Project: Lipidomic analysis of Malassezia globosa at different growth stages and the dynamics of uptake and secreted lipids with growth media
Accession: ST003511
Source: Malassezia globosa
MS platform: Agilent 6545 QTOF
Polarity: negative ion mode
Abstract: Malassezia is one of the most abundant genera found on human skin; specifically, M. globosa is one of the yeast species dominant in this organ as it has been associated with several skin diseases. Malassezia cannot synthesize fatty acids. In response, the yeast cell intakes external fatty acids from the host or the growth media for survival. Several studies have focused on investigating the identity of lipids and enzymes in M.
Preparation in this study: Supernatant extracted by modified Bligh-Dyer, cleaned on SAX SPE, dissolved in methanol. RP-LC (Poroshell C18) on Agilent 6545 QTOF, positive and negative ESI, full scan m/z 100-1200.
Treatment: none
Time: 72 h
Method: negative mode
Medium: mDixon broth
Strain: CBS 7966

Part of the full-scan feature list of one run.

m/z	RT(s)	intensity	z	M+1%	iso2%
415.270	521	1.9e3	-	-	-
109.041	521	1.2e3	-	-	-
730.180	521	1.2e3	-	-	-
312.173	521	1.2e3	-	-	-
725.644	521	1.1e3	1	60	-
639.164	521	9.9e2	-	-	-
471.278	522	1.8e3	-	-	-
104.021	522	1.2e3	-	-	-
240.060	522	9.9e2	-	-	-
415.323	522	9.5e2	-	-	-
459.277	523	1.5e3	1	39	-
219.029	523	1.3e3	-	-	-
470.280	524	1.6e3	-	-	-
116.025	524	1.4e3	-	-	-
156.014	524	1.1e3	-	-	-
132.013	525	1.6e3	-	-	-
231.013	525	1.4e3	-	-	-
558.333	526	9.2e2	-	-	-
234.026	526	9.5e2	-	-	-
174.828	526	8.7e2	-	-	-
247.025	526	1.3e3	-	-	-
149.005	526	1.1e3	-	-	-
173.028	526	1.0e3	-	-	-
219.029	527	1.3e3	-	-	-
230.014	527	1.2e3	-	-	-
219.049	527	8.9e2	-	-	-
232.012	527	2.0e3	-	-	-
177.002	527	1.0e3	-	-	-
246.065	527	8.9e2	-	-	-
218.031	528	1.6e3	-	-	-
185.010	528	1.1e3	-	-	-
530.321	528	8.9e2	-	-	-
175.021	528	1.4e3	-	-	-
168.836	528	1.3e3	-	-	-
246.026	528	1.5e3	-	-	-
161.005	529	1.0e3	-	-	-
249.021	529	1.6e3	-	-	-
245.028	529	9.0e2	-	-	-
129.003	530	9.3e2	-	-	-
130.041	530	1.1e3	-	-	-
416.326	531	1.3e3	-	-	-
465.343	531	1.0e3	-	-	-
969.007	531	9.0e2	-	-	-
313.079	531	1.9e3	-	-	-
461.331	531	9.8e2	-	-	-
460.313	531	9.5e2	-	-	-
255.233	532	1.5e3	-	-	-
223.028	532	1.5e3	-	-	-
149.009	532	1.5e3	-	-	-
309.281	532	1.7e3	-	-	-
132.923	532	1.3e3	-	-	-
418.325	532	9.0e2	-	-	-
451.293	532	1.8e3	-	-	-
239.060	532	1.6e3	-	-	-
445.319	533	9.4e2	-	-	-
265.149	533	9.4e2	-	-	-
293.179	534	1.9e3	-	-	-
516.324	534	1.6e3	-	-	-
115.921	534	1.9e3	-	-	-
559.331	534	1.1e3	-	-	-
461.311	534	1.0e3	-	-	-
513.330	534	9.4e2	-	-	-
221.024	534	9.1e2	-	-	-
489.318	535	1.2e3	-	-	-
335.013	535	9.5e2	-	-	-
128.998	535	9.4e2	-	-	-
104.021	535	9.1e2	-	-	-
156.015	536	9.0e2	-	-	-
191.016	537	1.5e3	-	-	-
159.023	539	9.8e2	-	-	-
535.101	540	1.3e3	-	-	-
957.967	541	9.3e2	-	-	-
339.329	541	8.8e2	-	-	-
177.016	541	1.0e3	-	-	-
114.936	541	9.6e2	-	-	-
173.010	542	1.3e3	-	-	-
246.027	542	1.8e3	-	-	-
176.020	542	8.9e2	-	-	-
207.010	544	1.5e3	-	-	-
172.830	545	1.7e3	-	-	-
146.012	545	1.9e3	-	-	-
231.013	545	1.6e3	-	-	-
262.039	545	1.1e3	-	-	-
247.024	546	1.6e3	-	-	-
177.001	547	1.0e3	-	-	-
220.027	547	1.2e3	-	-	-
311.296	547	9.4e2	-	-	-
245.029	547	8.9e2	-	-	-
429.286	548	1.4e3	-	-	-
193.012	548	1.1e3	-	-	-
428.289	548	8.9e2	-	-	-
112.006	549	1.2e3	-	-	-
738.184	549	1.0e3	-	-	-
113.003	550	1.4e3	-	-	-
737.183	550	1.2e3	-	-	-
263.035	550	1.0e3	-	-	-
174.024	550	1.7e3	-	-	-
168.836	551	1.2e3	-	-	-
177.016	551	1.1e3	-	-	-
143.901	552	1.7e3	-	-	-
